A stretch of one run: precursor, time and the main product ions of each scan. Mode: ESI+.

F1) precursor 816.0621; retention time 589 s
117.0864: 350
157.1190: 107
175.1289: 251
186.1194: 316
215.1418: 194
215.1601: 115
233.1723: 228
244.1615: 260
302.2051: 106
389.2487: 173
447.2921: 252
505.3357: 272
563.3765: 226
621.4185: 223
679.4590: 199
737.5070: 133
795.5541: 100
813.0839: 214
813.5876: 424
813.6379: 321
814.0884: 244
816.0609: 1000

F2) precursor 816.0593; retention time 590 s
117.0860: 196
157.1176: 167
175.1302: 262
186.1193: 220
215.1410: 328
233.1725: 297
244.1628: 187
273.1820: 198
302.2051: 193
331.2171: 127
389.2495: 148
447.2944: 213
505.3322: 225
563.3717: 239
564.3749: 142
621.4177: 211
679.4573: 201
813.0778: 286
813.5833: 687
813.6324: 319
814.0858: 212
816.0616: 1000

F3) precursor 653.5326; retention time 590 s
95.0832: 95
123.1131: 141
135.1082: 44
175.1419: 41
245.2227: 41
263.2338: 117
337.1017: 1000
337.2719: 830
338.1053: 156
338.2746: 205
339.1116: 71
339.2846: 52
355.2825: 145
356.2824: 53
599.5005: 144
600.5140: 46
617.5164: 139
618.5121: 93

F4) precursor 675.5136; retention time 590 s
181.0846: 24
191.1805: 22
195.0989: 26
221.1065: 21
333.2108: 24
337.1037: 247
337.2638: 36
339.2481: 211
340.2533: 26
361.2249: 22
365.1331: 294
377.2567: 19
395.2781: 60
396.2749: 33
417.2228: 44
418.2250: 23
419.2343: 29
429.3611: 21
639.4800: 24
672.4843: 55
673.4924: 175
675.5155: 1000

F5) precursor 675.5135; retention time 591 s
166.1138: 72
177.1604: 74
255.2063: 64
283.1618: 69
283.2596: 105
327.2901: 101
337.1046: 710
337.2350: 66
339.2538: 247
353.2641: 118
365.1328: 925
391.2405: 85
395.2813: 78
417.2285: 170
419.2386: 131
509.3482: 64
621.3008: 69
641.4856: 64
672.4843: 210
673.4978: 863
673.5718: 69
675.5128: 1000

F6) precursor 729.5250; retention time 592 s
158.0812: 48
199.1172: 40
243.2095: 49
293.2178: 42
295.2637: 44
319.2180: 44
323.0427: 43
365.1295: 58
376.2567: 331
377.2577: 90
379.1048: 45
401.2322: 82
408.2447: 112
710.6224: 39
725.5814: 74
725.8384: 39
726.1638: 82
726.5070: 73
726.5891: 122
727.5074: 197
727.5616: 64
729.5264: 1000

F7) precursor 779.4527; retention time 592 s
108.0578: 29
113.1331: 29
115.0673: 46
177.1058: 34
184.0704: 39
204.1480: 30
213.1799: 45
323.2537: 66
337.0971: 89
365.1359: 46
480.2652: 32
523.3732: 34
598.4811: 30
723.3920: 50
737.4998: 38
775.5342: 39
776.4620: 32
776.5366: 47
777.4320: 43
777.5388: 73
777.6342: 60
779.4574: 1000

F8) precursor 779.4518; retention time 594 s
117.0886: 82
133.0882: 30
177.1110: 39
184.0696: 77
277.2169: 54
291.1468: 29
305.2394: 28
321.2364: 45
323.2512: 105
337.1002: 30
350.0548: 30
365.1317: 29
444.4436: 40
465.2783: 37
661.4431: 29
705.3696: 30
775.4095: 43
775.4757: 37
775.5267: 63
777.4396: 77
777.5440: 99
779.4565: 1000

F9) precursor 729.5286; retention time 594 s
140.0686: 72
175.1307: 75
195.1181: 66
227.1308: 52
253.1452: 52
319.1878: 52
325.0455: 76
337.1047: 90
376.2547: 415
408.2425: 122
414.2888: 76
477.3438: 54
570.4614: 243
618.5217: 52
692.5505: 62
725.5651: 56
725.8293: 82
726.5626: 85
726.5984: 145
726.8226: 68
727.5099: 361
729.5258: 1000

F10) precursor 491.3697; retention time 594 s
81.0652: 105
91.0494: 86
123.1408: 87
125.0535: 71
126.0989: 82
154.0706: 75
157.1013: 79
163.0721: 69
189.0855: 109
198.1322: 68
209.1101: 67
223.1048: 84
224.0948: 89
233.1089: 136
235.1280: 569
255.2501: 70
308.2575: 86
362.2021: 66
474.6537: 192
489.3256: 188
489.3593: 99
491.3667: 1000

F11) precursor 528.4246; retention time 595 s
101.0577: 80
107.0797: 51
121.0619: 57
121.0936: 73
129.0517: 50
131.0838: 41
135.1098: 48
145.0970: 45
149.0896: 135
163.1062: 66
167.1032: 358
191.1030: 232
192.1023: 47
209.1140: 1000
210.1199: 59
227.1236: 91
273.1379: 48
493.3857: 155

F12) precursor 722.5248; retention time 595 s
117.0867: 724
157.1217: 229
175.1272: 606
195.1406: 192
197.1117: 234
199.1655: 244
215.1430: 258
233.1719: 692
244.1610: 226
247.8223: 195
283.2617: 1000
284.2682: 241
389.2449: 265
447.2848: 335
563.3782: 209
621.4169: 235
689.5372: 202
707.5568: 297
719.5303: 481
720.4965: 313
720.5682: 192
720.6326: 552

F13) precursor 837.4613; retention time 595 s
175.1229: 52
177.1158: 58
210.1192: 45
233.1682: 56
291.1915: 61
309.2741: 462
310.2805: 150
365.1238: 53
369.0077: 51
449.3279: 51
553.3498: 48
707.4028: 45
736.3926: 56
833.4476: 57
833.6149: 54
834.5688: 66
834.6995: 154
835.4841: 56
835.5717: 115
835.6421: 118
835.7202: 52
837.4583: 1000

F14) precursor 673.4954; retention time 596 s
133.0847: 58
209.0711: 90
227.1965: 70
236.2363: 95
261.1111: 95
264.2674: 80
278.2226: 115
283.2614: 129
284.2667: 81
293.2055: 74
308.2593: 59
311.2533: 61
327.1910: 71
335.2155: 109
339.2489: 78
391.2459: 84
417.2287: 174
419.2282: 89
517.3832: 100
670.5333: 117
671.4818: 1000
673.4905: 885

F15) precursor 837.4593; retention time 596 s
117.0856: 65
184.0645: 55
293.2048: 61
309.2755: 586
310.2794: 103
337.1029: 128
369.0056: 53
491.3746: 57
492.3746: 59
493.3898: 63
533.3818: 62
650.5032: 65
735.3950: 98
736.3935: 59
834.5698: 54
834.6407: 50
834.6952: 158
835.4672: 79
835.5451: 56
835.6003: 100
835.7177: 67
837.4594: 1000

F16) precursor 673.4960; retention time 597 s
121.0962: 80
133.0914: 59
153.0824: 77
225.1033: 93
236.2325: 87
243.1225: 77
261.1438: 164
283.2622: 83
291.1619: 67
309.2279: 65
319.1907: 60
335.2116: 86
339.2812: 59
375.1585: 61
375.2422: 84
393.2557: 109
417.2189: 298
639.4451: 61
670.4322: 63
670.5143: 60
671.4846: 1000
673.4954: 772

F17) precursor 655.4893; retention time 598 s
95.0826: 137
109.0993: 92
133.0976: 105
171.1336: 140
177.1182: 104
216.0587: 92
261.0707: 108
265.2496: 287
279.2344: 93
307.2712: 93
337.1018: 385
338.1070: 644
339.1065: 143
341.3087: 118
345.2332: 129
376.2533: 466
401.2359: 130
403.2512: 168
408.2418: 217
652.4202: 138
653.4756: 296
655.4902: 1000

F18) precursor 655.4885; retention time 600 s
123.0762: 98
125.0887: 104
191.1011: 108
207.0951: 121
227.1213: 136
233.0728: 110
265.2442: 130
308.2643: 133
337.1033: 491
338.1029: 777
339.1062: 211
339.2880: 101
376.2563: 307
377.2615: 123
399.2118: 158
401.2192: 143
402.2321: 115
542.4595: 111
652.5112: 116
653.4785: 356
653.5317: 147
655.4833: 1000

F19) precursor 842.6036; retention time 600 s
117.0856: 666
157.1196: 491
175.1306: 477
215.1384: 239
215.1629: 212
233.1732: 498
244.1628: 243
291.2156: 461
313.1932: 240
365.1324: 440
407.2956: 213
447.2936: 301
503.3571: 255
533.3798: 394
563.3724: 263
679.4514: 224
838.4691: 239
839.6086: 266
839.6689: 499
840.5720: 231
840.6516: 519
842.6025: 1000

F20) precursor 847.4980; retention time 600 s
175.1281: 131
175.1583: 87
183.0990: 123
267.1165: 87
283.2646: 174
365.1315: 181
433.3532: 93
503.3569: 91
505.3753: 100
531.3623: 106
532.3637: 97
533.3746: 850
534.3792: 352
535.3940: 330
563.3919: 111
632.5612: 89
661.4301: 87
843.5932: 230
844.5723: 865
845.0752: 1000
845.4912: 87
845.5828: 989

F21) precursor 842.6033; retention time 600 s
115.0717: 235
117.0892: 617
157.1187: 532
175.1293: 986
186.1179: 256
233.1735: 444
234.1759: 282
244.1632: 345
255.1496: 279
273.1826: 335
313.1993: 295
365.1349: 378
407.2992: 261
447.2918: 438
533.3788: 235
621.4171: 265
679.4614: 282
737.5161: 379
839.4596: 242
839.6414: 536
840.6565: 468
842.5925: 1000

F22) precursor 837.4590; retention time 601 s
99.0759: 89
117.0867: 272
175.1282: 367
233.1699: 290
291.2171: 164
309.2756: 853
310.2814: 156
337.0992: 102
347.2361: 82
367.2712: 125
425.3097: 103
447.2894: 122
483.3643: 80
505.3353: 80
523.3897: 80
674.4970: 95
833.4601: 96
834.7010: 167
835.4827: 308
835.5765: 134
835.7075: 146
837.4598: 1000

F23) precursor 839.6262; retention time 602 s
117.0865: 380
157.1189: 173
159.1337: 135
175.1306: 546
186.1184: 183
215.1432: 165
233.1729: 419
234.1738: 98
244.1616: 95
273.1867: 108
291.2143: 288
349.2605: 104
389.2464: 121
407.2966: 223
465.3448: 96
505.3276: 103
563.3776: 167
679.4526: 99
737.5058: 90
835.4758: 160
836.4867: 167
837.4633: 1000

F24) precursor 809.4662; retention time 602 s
115.0727: 43
133.0809: 28
145.1191: 52
175.1278: 68
184.0707: 166
227.2295: 26
233.1704: 30
283.2630: 638
284.2635: 147
285.2668: 33
309.2383: 31
315.2845: 37
337.0994: 26
341.0172: 42
342.0180: 39
495.3359: 28
707.4012: 45
735.3937: 39
806.5809: 26
807.4533: 40
807.5527: 36
809.4656: 1000

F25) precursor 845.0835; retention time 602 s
117.0870: 328
157.1178: 188
175.1326: 214
186.1182: 434
215.1439: 150
233.1720: 221
273.1870: 165
291.2167: 134
360.2458: 145
389.2518: 144
447.2955: 212
505.3354: 222
533.3812: 286
563.3849: 166
621.4157: 256
679.4573: 241
737.5013: 197
841.6075: 149
842.1009: 324
842.6012: 474
843.1104: 257
845.0804: 1000

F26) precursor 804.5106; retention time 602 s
251.0149: 135
279.1513: 96
283.2613: 960
294.9998: 110
322.9967: 112
325.0926: 97
341.0114: 1000
342.0185: 107
359.0227: 689
365.1346: 355
366.1337: 115
397.0691: 167
415.0865: 583
416.0930: 126
471.1528: 342
491.3637: 161
527.2144: 174
583.2726: 123
801.0435: 208
801.5484: 112
801.5869: 132
802.5419: 177

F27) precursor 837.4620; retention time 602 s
115.0711: 49
117.0875: 241
157.1190: 63
175.1290: 157
176.1305: 65
215.1638: 55
233.1715: 248
291.2182: 93
309.2763: 462
310.2777: 109
349.2563: 49
389.2480: 72
407.3001: 54
505.3382: 83
521.4122: 52
679.4567: 52
781.4005: 62
833.5709: 56
834.7072: 60
835.4781: 267
835.6960: 52
837.4605: 1000

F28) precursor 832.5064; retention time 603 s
233.1708: 107
279.0868: 94
309.2767: 1000
310.2845: 115
337.1075: 120
341.0140: 89
353.1552: 123
367.0305: 125
369.0049: 110
409.2157: 117
423.0840: 127
435.2075: 144
481.1991: 263
482.2095: 112
509.2003: 97
509.2725: 90
537.2682: 743
538.2667: 349
639.3371: 535
640.3449: 171
829.6284: 92
830.6021: 126

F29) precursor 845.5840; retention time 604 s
117.0879: 266
157.1174: 180
175.1301: 290
186.1207: 272
215.1399: 202
233.1737: 355
244.1642: 403
273.1838: 329
302.2072: 187
331.2230: 227
389.2527: 349
447.2922: 306
505.3377: 340
563.3779: 313
621.4171: 223
679.4575: 253
737.5047: 176
842.1010: 723
842.6072: 495
843.1049: 602
843.6044: 318
845.5806: 1000

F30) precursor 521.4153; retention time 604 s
119.0797: 125
139.0735: 160
152.1532: 144
171.1317: 423
177.0887: 129
217.0641: 136
223.1666: 125
313.2647: 146
318.2014: 135
319.2228: 150
321.2385: 337
322.1663: 111
322.2523: 162
335.2037: 142
391.2197: 129
392.3145: 131
466.2396: 146
474.4384: 201
477.4021: 119
502.3250: 123
519.4082: 610
521.4165: 1000

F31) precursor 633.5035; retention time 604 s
95.0833: 198
115.1091: 211
137.1003: 136
173.1521: 249
189.1662: 162
195.0874: 226
203.1785: 175
211.0882: 254
215.1743: 137
217.1963: 151
247.2382: 175
249.1458: 137
265.2562: 237
321.2340: 134
339.2861: 182
347.1533: 141
423.3626: 133
535.3977: 150
541.4715: 233
601.5209: 151
631.4241: 1000
633.5070: 891

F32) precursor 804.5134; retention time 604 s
184.0678: 87
283.2613: 1000
295.0048: 126
313.0199: 132
325.0930: 124
341.0087: 345
355.0291: 255
356.0266: 88
359.0250: 370
365.1288: 146
397.0717: 117
415.0858: 126
426.1553: 96
471.1524: 237
492.3674: 100
493.3981: 82
736.5280: 181
801.0530: 92
801.5388: 190
801.5989: 88
802.0474: 115
802.5731: 186

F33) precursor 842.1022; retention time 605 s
115.0705: 239
117.0875: 706
157.1178: 463
175.1301: 832
186.1216: 615
215.1437: 428
233.1716: 1000
244.1639: 622
273.1871: 411
291.2145: 591
389.2525: 347
447.2914: 375
505.3345: 350
563.3754: 341
621.4194: 325
679.4567: 340
737.4995: 289
838.4612: 565
839.4649: 391
839.6404: 614
840.1282: 366
842.1039: 859

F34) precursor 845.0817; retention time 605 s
117.0873: 206
157.1194: 156
175.1293: 217
186.1210: 437
215.1440: 171
233.1707: 239
244.1620: 269
273.1856: 253
302.2037: 137
331.2303: 110
389.2513: 222
447.2928: 199
505.3337: 206
563.3732: 176
621.4157: 215
622.4221: 112
679.4547: 181
737.5009: 140
842.0986: 388
842.6042: 682
843.1040: 231
845.0802: 1000

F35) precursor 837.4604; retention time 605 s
115.0707: 113
117.0874: 199
157.1185: 117
175.1286: 277
233.1720: 240
291.2161: 68
309.2781: 276
310.2792: 68
349.2601: 48
367.2659: 62
389.2483: 54
407.2972: 60
425.3080: 47
429.3721: 36
447.2927: 83
483.3515: 34
505.3325: 67
563.3793: 35
621.4200: 56
679.4600: 47
835.4804: 216
837.4588: 1000

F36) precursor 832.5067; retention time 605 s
175.1275: 191
233.1718: 151
279.0839: 76
309.2767: 1000
310.2759: 78
367.0316: 82
379.0599: 74
379.1369: 94
407.1264: 76
423.0922: 102
425.0724: 74
435.2015: 150
453.1365: 108
481.2029: 130
482.1965: 75
537.2659: 788
538.2719: 263
611.3470: 91
639.3336: 591
640.3376: 181
829.6317: 117
830.6441: 79

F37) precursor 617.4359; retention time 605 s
105.0673: 97
149.1281: 135
175.1449: 95
231.0973: 89
261.1400: 117
263.2326: 152
269.2459: 155
275.2383: 113
281.2361: 125
283.2587: 100
303.1465: 92
308.2580: 91
317.2034: 102
333.1634: 188
335.2120: 215
336.2191: 161
337.2304: 126
359.1748: 104
361.1936: 174
615.4539: 312
615.4966: 277
617.4344: 1000

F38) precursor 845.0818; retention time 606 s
117.0881: 148
157.1175: 129
175.1296: 217
186.1204: 339
215.1417: 369
233.1703: 213
244.1637: 242
273.1844: 226
302.2062: 164
331.2252: 192
389.2523: 203
447.2928: 236
505.3385: 169
563.3769: 190
621.4230: 144
679.4570: 214
737.4987: 162
795.5422: 133
842.1051: 305
842.6037: 645
843.1071: 279
845.0800: 1000

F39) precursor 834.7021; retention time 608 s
115.0715: 105
117.0853: 166
133.0814: 82
157.1210: 155
175.1278: 307
233.1723: 253
279.0826: 74
291.2166: 153
309.2242: 89
309.2760: 1000
310.2775: 208
389.2464: 87
407.2896: 83
435.2000: 98
537.2629: 393
538.2726: 95
563.3760: 78
639.3331: 324
640.3439: 124
679.4478: 103
832.5981: 82
834.7012: 376

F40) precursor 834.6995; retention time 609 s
115.0711: 44
117.0874: 202
157.1172: 55
175.1312: 237
233.1708: 179
309.2758: 1000
310.2838: 216
315.2875: 54
365.1313: 104
389.2684: 46
407.3006: 58
447.3018: 47
465.3434: 62
483.3510: 71
497.3208: 130
500.3767: 54
537.2590: 101
621.4185: 50
640.3486: 65
831.5948: 62
832.6224: 61
834.6957: 355

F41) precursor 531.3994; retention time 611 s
233.1116: 49
261.1416: 152
275.1586: 1000
276.1630: 177
531.3987: 196

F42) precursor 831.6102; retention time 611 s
115.0695: 168
117.0875: 282
157.1166: 189
175.1295: 532
186.1192: 185
233.1725: 461
255.1655: 146
291.2124: 229
300.2293: 153
309.2773: 849
337.1043: 227
389.2972: 161
515.3663: 283
639.3378: 250
675.5036: 152
827.6163: 309
828.0919: 193
828.5111: 162
828.6351: 486
829.5580: 195
829.6356: 1000
830.0591: 153

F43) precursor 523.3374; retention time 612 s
105.0644: 103
109.0606: 136
111.1460: 84
119.0825: 166
127.0337: 67
132.0889: 71
141.0512: 73
147.1051: 73
159.0837: 73
159.1094: 123
163.1154: 96
171.1304: 93
198.1329: 76
223.2398: 74
225.1074: 68
235.1758: 112
265.2495: 72
520.4105: 91
521.3760: 101
521.4100: 155
521.4547: 79
523.3320: 1000

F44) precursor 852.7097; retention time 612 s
111.0808: 45
133.0841: 65
175.1367: 48
184.0691: 80
251.0854: 72
283.2607: 1000
284.2642: 86
311.2893: 49
327.2881: 43
365.1324: 41
849.4941: 63
849.5984: 89
849.6862: 53
850.5967: 47
852.7072: 296

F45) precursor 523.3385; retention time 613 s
85.0594: 44
87.0483: 32
119.0787: 29
125.0895: 30
134.0885: 36
165.0850: 34
209.1498: 27
211.1260: 32
223.1319: 30
247.1111: 25
276.2652: 25
283.2778: 30
298.2854: 27
325.2258: 35
393.2932: 27
401.2963: 59
503.3658: 28
505.4261: 27
520.4052: 71
521.3848: 52
521.4485: 51
523.3389: 1000

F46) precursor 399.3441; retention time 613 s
97.0676: 752
101.0554: 620
107.0808: 818
111.1104: 471
112.1328: 595
121.1024: 1000
135.1171: 670
150.1264: 579
155.1399: 611
163.1427: 777
167.1394: 801
175.1405: 628
209.2050: 793
214.1209: 504
247.2340: 571
265.2503: 488
266.2537: 537
311.3122: 801
353.2269: 686
360.1443: 471
397.3471: 760

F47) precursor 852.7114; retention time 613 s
165.0881: 58
184.0711: 48
199.1609: 61
271.2551: 53
283.2604: 1000
284.2632: 200
315.2867: 48
333.2027: 41
535.3978: 40
793.4976: 47
849.4927: 42
849.5898: 66
849.6801: 59
850.6301: 61
850.7227: 70
852.7073: 348

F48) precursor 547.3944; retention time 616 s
95.0840: 29
111.0774: 22
165.0938: 33
173.1231: 24
183.2125: 33
221.1183: 29
225.0430: 33
233.1521: 29
239.2383: 24
247.2065: 23
261.1444: 65
262.1412: 23
275.0767: 30
282.1329: 24
293.1326: 26
348.2051: 24
391.3403: 26
447.3032: 25
479.3739: 30
544.4011: 28
545.4061: 127
547.3955: 1000

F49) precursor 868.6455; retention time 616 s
99.0769: 266
115.0698: 228
117.0861: 258
157.1213: 258
175.1307: 743
186.1208: 304
204.1500: 363
215.1441: 247
233.1714: 1000
244.1615: 244
270.7039: 325
291.2134: 295
309.2249: 313
331.2175: 277
349.2501: 285
389.2520: 288
407.3033: 222
465.3372: 219
483.3469: 219
621.4153: 226
674.5037: 414
868.6345: 364

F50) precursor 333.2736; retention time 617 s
92.0510: 74
94.0307: 69
105.0281: 1000
149.0551: 747
150.0650: 182
233.1103: 51
331.1386: 81

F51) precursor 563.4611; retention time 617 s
109.0969: 91
187.1151: 117
239.0945: 85
253.1014: 82
277.1357: 849
278.1380: 143
279.2325: 77
282.2788: 109
299.2964: 117
305.1374: 186
305.1733: 608
305.2113: 151
307.1881: 77
309.3256: 115
310.3031: 264
313.2791: 102
327.3427: 131
417.3328: 182
421.3352: 98
460.3511: 88
561.4103: 1000
561.5437: 96

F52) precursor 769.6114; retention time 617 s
149.0545: 24
199.1700: 78
243.2013: 34
249.1094: 22
260.2387: 33
261.2296: 21
278.2415: 33
283.2607: 130
284.2639: 78
328.3123: 21
333.1914: 21
337.1024: 49
365.1340: 46
370.3378: 25
412.3589: 21
455.3097: 27
459.3417: 26
489.2820: 22
588.5245: 77
767.5159: 49
767.5867: 64
769.6127: 1000

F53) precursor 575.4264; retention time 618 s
317.1674: 276
318.1727: 83
319.1854: 1000
320.1895: 148
573.4157: 125
575.4240: 674

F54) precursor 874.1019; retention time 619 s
157.1175: 117
159.1364: 103
175.1286: 201
186.1189: 308
215.1441: 216
244.1633: 221
273.1837: 179
291.2130: 166
302.2035: 243
313.2008: 91
331.2242: 224
389.2608: 166
447.2913: 175
505.3331: 214
563.3755: 172
621.4182: 150
679.4573: 230
737.5031: 181
871.1238: 293
871.6276: 587
872.1251: 232
874.1006: 1000

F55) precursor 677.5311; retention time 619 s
283.2586: 587
284.2623: 83
337.1015: 792
338.1047: 153
339.2499: 126
365.1349: 1000
366.1372: 165
391.2416: 40
393.2695: 42
674.4668: 98
674.5051: 82
675.4821: 238
675.5176: 207
677.5288: 632

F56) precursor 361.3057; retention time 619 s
95.0471: 82
105.0289: 1000
106.0430: 64
163.0699: 179
163.1148: 79
164.0759: 78
326.3644: 54
359.2000: 75

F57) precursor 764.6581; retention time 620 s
184.0675: 75
283.2598: 1000
284.2631: 211
764.6587: 121

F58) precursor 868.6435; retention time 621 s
115.0706: 335
117.0865: 349
157.1185: 533
159.1337: 309
175.1294: 969
186.1199: 409
215.1437: 311
233.1714: 868
244.1634: 465
270.7055: 270
273.1835: 451
291.2138: 560
331.2249: 295
349.2608: 292
389.2505: 282
407.2942: 294
447.2945: 263
563.3834: 258
621.4110: 276
679.4585: 307
737.5029: 269
868.6407: 1000

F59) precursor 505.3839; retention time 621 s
94.0727: 26
143.0795: 16
189.1552: 20
193.1216: 16
219.1294: 20
318.1552: 14
489.3855: 13
490.3578: 18
503.3627: 40
505.3836: 1000

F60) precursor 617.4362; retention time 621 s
173.1278: 16
197.0718: 15
246.2202: 12
257.2150: 19
261.2221: 15
269.2420: 21
282.2169: 11
296.2285: 12
311.2882: 25
315.1646: 12
331.1517: 49
331.1880: 14
333.1609: 149
334.1734: 19
335.1819: 24
335.2127: 11
359.1772: 12
433.3513: 11
599.5067: 12
615.4263: 111
615.4958: 43
617.4357: 1000

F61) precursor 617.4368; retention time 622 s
95.0816: 18
105.0645: 26
171.1121: 16
173.1273: 24
226.1202: 14
243.1292: 14
245.2215: 16
275.2325: 17
295.1870: 18
301.2802: 14
311.2499: 19
311.3055: 15
319.2283: 22
331.1453: 64
331.2778: 16
333.1642: 121
361.1973: 31
420.3109: 20
614.4725: 16
615.4247: 105
615.4916: 60
617.4369: 1000

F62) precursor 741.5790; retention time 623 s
108.1149: 46
117.0886: 84
135.1166: 66
183.0966: 73
184.0698: 44
186.1214: 67
195.1507: 55
215.1413: 54
217.1596: 45
233.1735: 60
244.1699: 46
247.1671: 58
309.2733: 70
326.2774: 75
337.0959: 83
401.2345: 119
446.3438: 44
621.3997: 70
738.5772: 51
739.5091: 115
739.5674: 392
741.5832: 1000

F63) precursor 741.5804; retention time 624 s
95.0846: 79
115.0716: 56
150.1379: 53
193.1197: 92
209.1227: 51
215.1615: 68
291.1917: 58
309.2757: 126
380.2347: 55
401.2199: 83
427.2972: 66
487.2961: 159
505.3349: 57
621.4269: 53
679.4913: 59
737.4992: 77
737.5570: 55
738.5671: 80
738.6477: 66
739.5035: 119
739.5645: 230
741.5803: 1000

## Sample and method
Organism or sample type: Homo sapiens
Acquired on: maXis
Study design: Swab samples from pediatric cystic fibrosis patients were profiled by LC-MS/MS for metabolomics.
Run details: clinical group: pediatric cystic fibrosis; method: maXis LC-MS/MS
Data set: Pediatric CF samples
